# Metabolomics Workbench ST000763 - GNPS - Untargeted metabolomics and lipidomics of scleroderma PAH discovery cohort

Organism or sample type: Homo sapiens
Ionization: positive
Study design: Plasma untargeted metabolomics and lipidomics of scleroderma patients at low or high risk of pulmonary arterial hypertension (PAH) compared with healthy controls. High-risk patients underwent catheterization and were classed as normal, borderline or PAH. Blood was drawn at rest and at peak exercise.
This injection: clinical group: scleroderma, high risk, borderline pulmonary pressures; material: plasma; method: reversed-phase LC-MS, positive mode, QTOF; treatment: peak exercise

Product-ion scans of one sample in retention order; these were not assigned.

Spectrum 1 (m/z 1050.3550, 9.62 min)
mz,intensity
1050.3531,100
184.0721,36
88.1141,26
822.6662,9
793.6936,6
795.6331,6
923.7128,5
965.8085,4
1015.6744,3
796.6488,3
1015.8116,2
999.8068,2
937.5468,2
845.6812,2

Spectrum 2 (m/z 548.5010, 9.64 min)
mz,intensity
548.4999,100
475.4168,98
419.3484,64
149.0596,29
107.0503,18
167.0717,18
531.4809,15
163.1094,7
419.3773,7
102.1275,4
121.0596,3

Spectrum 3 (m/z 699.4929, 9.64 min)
mz,intensity
699.4883,100
601.5159,21
579.5297,19

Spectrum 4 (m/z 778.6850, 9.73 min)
mz,intensity
778.6804,100
743.6178,51
473.3289,14
577.5159,12
221.0475,10
549.4892,8
521.4541,8
505.4231,7
761.6312,6
563.4996,5
479.4099,5
507.4373,5
481.4305,4
461.2953,3

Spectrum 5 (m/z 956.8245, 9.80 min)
mz,intensity
874.6965,100
898.6891,13
798.6639,12
871.6614,5
635.5073,4
623.4995,3
939.8028,3
939.7257,3

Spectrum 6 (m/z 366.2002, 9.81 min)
mz,intensity
279.0930,100
88.1138,66
366.2021,27
201.0443,12
223.1073,5
314.9194,5
281.1960,4
324.1482,4
201.0566,4
279.1745,3
84.0814,3

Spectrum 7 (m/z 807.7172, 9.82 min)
mz,intensity
797.6505,100
184.0732,84
789.7825,81
59.0628,60
578.4991,52
553.4674,51
772.6635,50
576.5066,35
547.4572,28
605.5311,27
748.4963,26
748.5758,26
747.4564,26
606.5411,24

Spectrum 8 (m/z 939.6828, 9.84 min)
mz,intensity
939.6766,100
88.1135,12
628.5348,6
922.7503,3
627.5325,2
626.5143,2
659.4080,1
602.5142,1
879.6382,1
89.1152,1
604.5281,1
873.6866,1
625.5091,1
624.5131,1

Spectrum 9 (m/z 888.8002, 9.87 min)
mz,intensity
888.7911,100
88.1137,24
601.5179,19
575.5017,17
577.5178,16
603.5335,8
871.7318,7
573.4907,2
589.4825,2
615.4988,1

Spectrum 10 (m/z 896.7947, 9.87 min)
mz,intensity
879.7321,100
599.4963,80
601.5097,69
600.5051,52
598.4905,52
597.4814,34
574.4902,31
575.4942,29
603.5254,23
602.5214,21
596.4731,16
625.5078,13
573.4830,12
861.7205,10

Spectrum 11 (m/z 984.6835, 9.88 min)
mz,intensity
899.7017,100
984.6927,85
925.7039,6
823.6675,5
940.6889,4
926.7397,4
902.7081,4
924.7117,3

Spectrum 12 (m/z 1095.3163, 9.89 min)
mz,intensity
1095.3228,100
1059.8431,4
59.0627,3
950.7477,2
666.6302,2
849.7183,1

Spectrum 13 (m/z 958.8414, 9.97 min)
mz,intensity
876.7120,100
900.7142,9
875.6990,4
941.7608,4
637.5145,3
88.1130,3

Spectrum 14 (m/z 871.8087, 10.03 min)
mz,intensity
576.5048,100
854.7291,87
598.4902,78
575.5021,68
574.4897,68
597.4873,42
573.4871,41
600.5053,31
572.4756,20
836.7185,16
578.5205,15
599.5027,14
261.2216,12
571.4720,11

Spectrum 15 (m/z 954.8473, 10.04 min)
mz,intensity
954.8410,100
102.1282,24
951.8128,1
88.1130,1
847.5552,1
100.1140,1
371.1062,1
357.0714,1
356.0674,1

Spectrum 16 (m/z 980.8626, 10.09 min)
mz,intensity
980.8596,100
102.1281,24
963.7339,10
655.4834,2
291.2328,1
977.7224,1
429.0963,1
100.1126,1

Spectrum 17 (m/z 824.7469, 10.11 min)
mz,intensity
824.7509,100
550.4843,12
578.5152,11
525.4765,9
551.4919,9
526.4802,9
549.4783,8
577.5080,7
524.4698,6
527.4871,5
552.4971,5
548.4747,5
579.5200,5
523.4698,4

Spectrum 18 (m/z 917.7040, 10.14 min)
mz,intensity
88.1136,100
917.6934,72
604.5387,12
89.1166,10
603.5336,5
602.5204,3
914.9015,3

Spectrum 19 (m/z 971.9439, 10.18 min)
mz,intensity
971.9414,100
116.1438,21
866.8288,11
88.1133,11
117.1477,3
884.8459,3
846.5328,2
903.7414,2
906.6412,1
89.1165,1
650.5404,1
954.7626,1
649.5377,1
846.5566,1

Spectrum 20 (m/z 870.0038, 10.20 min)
mz,intensity
588.5961,100
264.2688,66
587.5828,53
265.2742,43
266.2733,40
782.5707,38
589.5822,33
589.6130,27
572.4834,26
88.1128,23
598.5833,22
580.5234,20
570.5584,20
782.5949,15

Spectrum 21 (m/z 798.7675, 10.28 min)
mz,intensity
525.4775,100
524.4733,87
553.5066,53
552.5035,44
523.4678,29
551.5031,12
496.4422,9
497.4468,7
581.5424,6
391.2824,5
495.4427,4
580.5345,3

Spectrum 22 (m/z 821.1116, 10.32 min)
mz,intensity
521.4755,100
547.4759,94
523.4835,83
549.4875,83
369.3544,75
575.5131,70
549.5172,68
577.5014,35
577.5319,35
88.1135,21
549.4764,17

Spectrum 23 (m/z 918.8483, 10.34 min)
mz,intensity
918.8413,100
88.1134,50
613.8901,46
614.8940,36
612.8829,3

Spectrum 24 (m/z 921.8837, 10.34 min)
mz,intensity
88.1132,100
615.8992,34
89.1157,29
616.9023,22
614.9039,15
617.9030,13
613.8864,8
102.1287,7
853.7092,7
639.4297,5
853.7504,4

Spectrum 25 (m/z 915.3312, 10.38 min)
mz,intensity
915.3290,100
611.8776,68
610.8709,65
612.8836,47
613.8901,19
609.8651,8
614.8933,3

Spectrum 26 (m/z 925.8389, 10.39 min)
mz,intensity
604.5363,100
603.5326,57
908.7750,48
626.5200,27
624.5057,27
628.5358,26
578.5207,22
577.5171,14
623.5013,13
625.5159,13
627.5327,12
287.2370,9
652.5361,9
606.5497,8

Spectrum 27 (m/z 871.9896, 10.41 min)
mz,intensity
574.4860,100
600.5041,96
572.5707,74
614.6201,58
854.7534,53
573.4813,53
598.5022,45
252.2655,43
250.2477,41
576.4960,38
575.5096,38
854.8320,34
854.7096,30
574.5951,28

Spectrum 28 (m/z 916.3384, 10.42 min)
mz,intensity
916.3362,100
611.8788,66
612.8852,62
613.8906,27
610.8713,8
614.8939,3

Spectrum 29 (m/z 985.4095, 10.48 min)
mz,intensity
985.4131,100
102.1284,90
88.1142,25
103.1337,7
60.0842,3

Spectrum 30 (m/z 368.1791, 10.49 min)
mz,intensity
105.0668,100
88.1134,49
225.1277,39
161.1303,33
159.1166,16
89.1181,12

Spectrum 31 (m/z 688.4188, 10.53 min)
mz,intensity
369.3538,100
367.3377,9
189.1700,9
147.1201,4

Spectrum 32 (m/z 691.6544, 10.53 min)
mz,intensity
370.3547,100
369.3509,87
161.1331,5
674.5928,4
147.1176,4
243.2115,3

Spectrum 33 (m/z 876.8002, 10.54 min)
mz,intensity
577.5136,100
603.5292,93
876.7947,62
605.5236,24
859.7708,19
575.5010,10
265.2516,8
579.0897,6
578.9045,5
578.5233,5
579.4533,5
873.9993,5
339.2888,4
579.5204,4

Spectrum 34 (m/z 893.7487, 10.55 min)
mz,intensity
577.5131,100
603.5281,73
858.7132,37
833.7507,23
828.6483,21
579.5163,18
265.2515,13
876.7738,13
858.6853,13
551.5203,13
816.6492,10
551.4880,10
579.0877,9
60.0843,9

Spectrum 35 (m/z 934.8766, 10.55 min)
mz,intensity
934.8738,100
102.1287,31
74.0988,2
917.7777,1
577.5151,1
651.5193,1

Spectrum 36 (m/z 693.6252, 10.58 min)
mz,intensity
371.3598,100
370.3547,87
693.6286,76
372.3602,46
369.3501,25
676.6005,8
162.1313,6
147.1183,4
305.2416,4
245.2150,4
273.2599,3
175.1473,3
148.1250,3

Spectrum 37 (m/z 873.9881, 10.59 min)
mz,intensity
576.5015,100
574.4915,72
600.5071,52
856.8380,36
575.5065,34
786.6064,27
574.5912,25
856.7522,25
576.6031,22
599.5060,20
856.7872,20
601.5178,17
578.5125,16
602.5331,15

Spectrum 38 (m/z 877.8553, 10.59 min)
mz,intensity
578.5188,100
604.5353,85
577.5156,75
603.5318,60
576.5052,37
580.5355,32
575.5017,21
579.5320,19
860.7753,12
606.5502,7
265.2528,4
874.9974,4
605.5505,3

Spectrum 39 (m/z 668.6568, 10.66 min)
mz,intensity
370.3551,100
371.3586,77
369.3517,46
161.1328,3

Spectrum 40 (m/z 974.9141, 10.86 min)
mz,intensity
974.9054,100
873.7746,26
88.1137,10
872.7874,7
889.7310,6
369.3480,3
971.7917,2
100.1114,1

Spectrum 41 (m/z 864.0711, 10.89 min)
mz,intensity
564.5425,100
590.5583,97
563.5391,51
589.5550,40
846.7997,29
578.5225,20
577.5151,11
604.5417,6
592.5717,3

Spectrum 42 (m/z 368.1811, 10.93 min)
mz,intensity
351.2154,100
368.1837,45
88.1113,44
243.2132,42
280.0900,34
186.9924,32
264.0240,26
102.1300,25
333.9728,23
309.1718,23
157.1348,21
266.1789,21
74.0994,18
107.9668,18

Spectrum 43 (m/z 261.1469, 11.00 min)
mz,intensity
98.9766,100
242.9720,82
200.0719,40
88.1125,40
159.0329,24
201.0535,20
142.0318,17
140.0016,17
141.0369,14
82.9994,13
160.0354,12
140.9627,11
177.0818,10
99.9788,7

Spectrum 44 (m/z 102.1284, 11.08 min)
mz,intensity
102.1293,100
60.0844,41
60.0478,27
58.0683,25
74.0992,18
72.0834,5
57.0747,1

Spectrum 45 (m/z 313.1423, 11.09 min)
mz,intensity
149.0235,100
91.0555,78
313.1431,26
205.0852,20
269.0387,7
239.0719,7
105.0289,5
65.0433,4
88.1115,4
102.1245,4
187.0310,3

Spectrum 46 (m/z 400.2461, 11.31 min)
mz,intensity
88.1132,100
271.1584,6
220.9205,4
102.1282,3
383.2710,3
339.9836,3

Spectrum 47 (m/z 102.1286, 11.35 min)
mz,intensity
102.1282,100
60.0838,38
60.0473,31
58.0681,24
74.0983,17
72.0828,4
57.0729,1

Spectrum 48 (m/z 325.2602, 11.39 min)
mz,intensity
88.1135,100
325.2589,66
238.1558,13
224.1430,9
242.1895,9
283.1707,9
264.9883,8
224.1120,8
223.1035,8
102.1285,7
308.1622,7
208.1710,7
196.1433,7
84.0831,6

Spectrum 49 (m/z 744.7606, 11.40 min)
mz,intensity
744.7585,100
727.7276,61
447.4870,26
184.0728,6
279.2269,5
464.5158,5
603.5522,3
543.5830,3
615.5982,3
503.4804,3
603.5071,2
111.1168,2
125.1337,2
629.5313,2

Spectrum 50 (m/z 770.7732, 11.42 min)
mz,intensity
770.7718,100
753.7441,66
475.5228,18
447.4918,5
277.2136,4
473.5070,4
492.5426,3
97.1016,2
184.0722,2
529.5724,2

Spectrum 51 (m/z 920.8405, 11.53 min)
mz,intensity
623.5742,100
920.8400,94
647.5740,21
369.3506,9
367.3352,3

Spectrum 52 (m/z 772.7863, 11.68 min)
mz,intensity
772.7863,100
755.7610,78
475.5233,38
492.5490,6
279.2317,4
643.6349,4
571.6145,3
298.2737,3

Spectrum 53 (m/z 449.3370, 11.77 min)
mz,intensity
449.3401,100
59.0631,48
102.1272,3
366.1987,2
88.1132,2
366.2268,1

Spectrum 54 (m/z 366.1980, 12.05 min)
mz,intensity
279.0932,100
88.1133,57
366.1989,28
201.0452,12
223.1095,3

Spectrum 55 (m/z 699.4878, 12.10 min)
mz,intensity
699.4871,100
601.5153,21
579.5332,16
447.2485,1

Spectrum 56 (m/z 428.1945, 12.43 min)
mz,intensity
102.1285,100
88.1133,72
428.1987,69
356.8772,6
323.9510,5
343.1269,5
367.9380,5
60.0825,3
367.9550,3
345.9946,3
238.9720,3

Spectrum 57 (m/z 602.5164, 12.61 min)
mz,intensity
602.5167,100
88.1135,40
525.2098,2

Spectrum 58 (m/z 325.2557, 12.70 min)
mz,intensity
88.1134,100
325.2594,78
238.1548,17
242.1852,14
264.9880,10
223.1073,10
84.0820,7
224.1386,6
283.1686,5
196.1434,4
266.1876,4
127.0857,4
308.2584,4
181.0612,4

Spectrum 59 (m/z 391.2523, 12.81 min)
mz,intensity
149.0235,100
167.0340,12
279.1592,7

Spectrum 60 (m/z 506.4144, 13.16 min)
mz,intensity
116.1437,100
506.4191,29
88.1133,17
102.1283,4

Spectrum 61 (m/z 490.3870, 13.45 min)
mz,intensity
490.3864,100
100.1137,67
88.1133,16
455.3355,14
473.3411,10
391.2835,5
389.2480,5
83.0865,4
102.1288,4
407.2085,4
407.1880,3
407.2370,3
407.2651,3
473.2992,3

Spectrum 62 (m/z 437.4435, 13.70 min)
mz,intensity
88.1132,100
437.4475,64
392.2877,48
149.0237,37
377.2472,30
377.1949,19
350.3430,17
150.0274,13
354.2083,11
350.2167,10
391.2831,9
420.3156,9
336.1915,6
102.1289,6

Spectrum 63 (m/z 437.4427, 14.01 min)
mz,intensity
88.1132,100
437.4469,74
392.2870,47
149.0233,37
377.2446,22
350.3433,21
150.0272,14
377.1987,13
420.3210,12
336.1921,12
350.2218,11
354.2085,11
102.1272,8
167.0363,6

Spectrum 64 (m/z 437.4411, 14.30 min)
mz,intensity
88.1133,100
392.2872,41
149.0233,25
377.2468,20
350.2151,13
350.3438,12
150.0275,11
377.1991,10
256.9641,8
102.1292,6
354.2132,6
420.3111,5
336.1920,4
391.2775,4

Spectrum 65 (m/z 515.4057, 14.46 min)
mz,intensity
455.2241,100
329.2148,75
143.0168,54
437.2160,48
88.1137,40
414.2682,28
413.2672,22
102.1280,14
125.1064,10
55.0210,9
115.0219,7
89.0066,6
161.0295,6
347.2280,5

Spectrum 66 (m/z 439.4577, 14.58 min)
mz,intensity
88.1133,100
439.4608,53
338.2056,18
102.1289,17
352.3581,13
352.1948,11
352.2314,10
422.3523,9
398.3020,5
421.2422,5
269.1623,4
379.2088,3
240.1555,3

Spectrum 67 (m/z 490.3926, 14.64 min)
mz,intensity
490.3868,100
100.1129,58
88.1132,10
391.2813,4
473.3299,4
83.0880,4
102.1298,3
455.3375,3
318.1013,2
55.0584,2
407.2620,2

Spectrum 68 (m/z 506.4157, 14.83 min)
mz,intensity
116.1440,100
506.4183,40
88.1134,20
102.1301,5

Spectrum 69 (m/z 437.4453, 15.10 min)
mz,intensity
88.1135,100
437.4464,64
392.2871,52
149.0231,31
377.2460,26
377.1946,17
150.0264,13
350.3425,13
354.2034,11
102.1299,6
391.2870,6
350.2120,6
167.0347,5
420.3185,5

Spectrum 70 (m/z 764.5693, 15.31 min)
mz,intensity
764.5723,100
579.5341,16
102.1283,11
88.1139,1
413.2674,1

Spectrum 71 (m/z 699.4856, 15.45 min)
mz,intensity
699.4908,100
601.5137,24
579.5328,20

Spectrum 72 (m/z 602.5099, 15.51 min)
mz,intensity
602.5148,100
88.1131,43

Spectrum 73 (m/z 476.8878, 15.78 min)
mz,intensity
128.9518,100
460.2817,94
329.8483,91
432.9851,79
269.0273,41
88.1111,35
440.8858,26
433.0438,26
416.9828,26

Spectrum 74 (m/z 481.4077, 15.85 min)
mz,intensity
88.1129,100
413.2642,66
89.1167,48
90.1189,8
256.9969,7
394.2364,7
373.9732,7
421.2079,5
421.0776,4
102.1300,4

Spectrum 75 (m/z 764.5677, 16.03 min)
mz,intensity
764.5711,100
579.5330,15
102.1285,11
88.1133,1
413.2606,1

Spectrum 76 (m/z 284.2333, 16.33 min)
mz,intensity
88.1133,100
284.2309,62
199.1807,12
201.1598,12
159.1487,7
242.1507,7
143.1548,5
155.0838,5
266.1868,5
179.9944,5
225.1224,5
267.1915,4
197.1292,4
239.1466,4

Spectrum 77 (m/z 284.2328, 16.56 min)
mz,intensity
88.1132,100
284.2324,71
199.1807,17
201.1593,15
197.1344,9
159.1484,8
239.1470,6
242.1491,6
143.1540,6
84.0818,5
267.1234,5
225.1621,5
242.1871,4
267.1429,4

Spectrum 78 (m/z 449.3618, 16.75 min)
mz,intensity
59.0631,100
102.1281,3

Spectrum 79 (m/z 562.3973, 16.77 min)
mz,intensity
562.3983,100
88.1134,20
413.2635,6
502.1011,4
465.3836,3
504.1759,3
479.3011,3
461.2390,2
102.1265,2
526.2500,2
504.2141,2
545.3796,2
518.1015,2
477.3795,1

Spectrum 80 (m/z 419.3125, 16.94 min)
mz,intensity
419.3124,100
149.0230,59
336.2010,14
88.1135,11
358.9499,9
71.0872,9
275.1656,7
127.1488,7
293.1737,6
85.1024,6
167.0345,6
314.9640,5
340.9430,5
257.0001,4

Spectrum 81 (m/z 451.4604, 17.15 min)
mz,intensity
102.1280,100
59.0627,71
451.4604,51
88.1137,26
60.0829,17
364.2363,15
350.2204,11
391.2398,11
391.1778,9
60.0660,9
368.1960,7
368.2560,7
352.3591,7
433.3386,6

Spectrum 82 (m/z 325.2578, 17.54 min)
mz,intensity
88.1134,100
325.2612,68
238.1535,18
242.1870,13
264.9888,12
223.1058,10
196.1450,7
283.1748,6
242.1487,5
84.0822,5
208.1686,5
181.0593,5
222.9752,4
224.1759,4

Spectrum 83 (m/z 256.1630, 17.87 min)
mz,intensity
239.1431,100
256.1661,53
163.0741,50
127.0873,35
105.0333,18
214.1543,14
155.0827,10
84.0827,10
173.1249,9
197.0877,7
154.0882,7
101.1095,6
214.1400,6
171.1136,4

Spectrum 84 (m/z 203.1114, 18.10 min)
mz,intensity
82.9990,100
143.0556,86
101.0094,81
203.1129,39
143.0185,30
143.0374,12
128.9546,9
101.9509,8
161.9717,6
111.0027,5
162.0094,3

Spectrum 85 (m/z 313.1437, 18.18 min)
mz,intensity
149.0229,100
91.0548,68
313.1437,48
205.0842,26
239.0682,5

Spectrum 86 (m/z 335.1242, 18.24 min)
mz,intensity
335.1230,100
256.9684,7
216.9569,3
149.0254,3
98.9716,3
257.0126,3
256.9267,3
232.8804,3
88.1164,2
272.8520,2
216.9453,2
186.9831,2
84.0830,2
166.0611,2

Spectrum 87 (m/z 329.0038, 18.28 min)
mz,intensity
98.9847,100
329.0039,85
174.9919,33
250.9955,26
252.9928,18
176.9858,12
270.1439,7
253.0058,6
181.0452,3
292.8210,3

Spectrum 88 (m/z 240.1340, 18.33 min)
mz,intensity
240.1356,100
127.0877,52
85.0411,24
180.9802,23
198.0903,10
195.1256,7
164.0775,6
198.1297,5
223.1237,5
149.0226,4
223.1111,4
155.1264,4
84.0826,4
114.0337,3

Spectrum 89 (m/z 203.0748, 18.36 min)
mz,intensity
82.9990,100
143.0557,99
101.0093,79
143.0197,21
101.9518,7
161.0659,7
173.1062,7
203.0715,7
128.9535,6
161.9675,5
188.1344,4
123.0845,4
143.0341,4
151.0775,4

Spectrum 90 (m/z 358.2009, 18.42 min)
mz,intensity
341.0929,100
256.9639,36
358.2016,10
229.0416,3
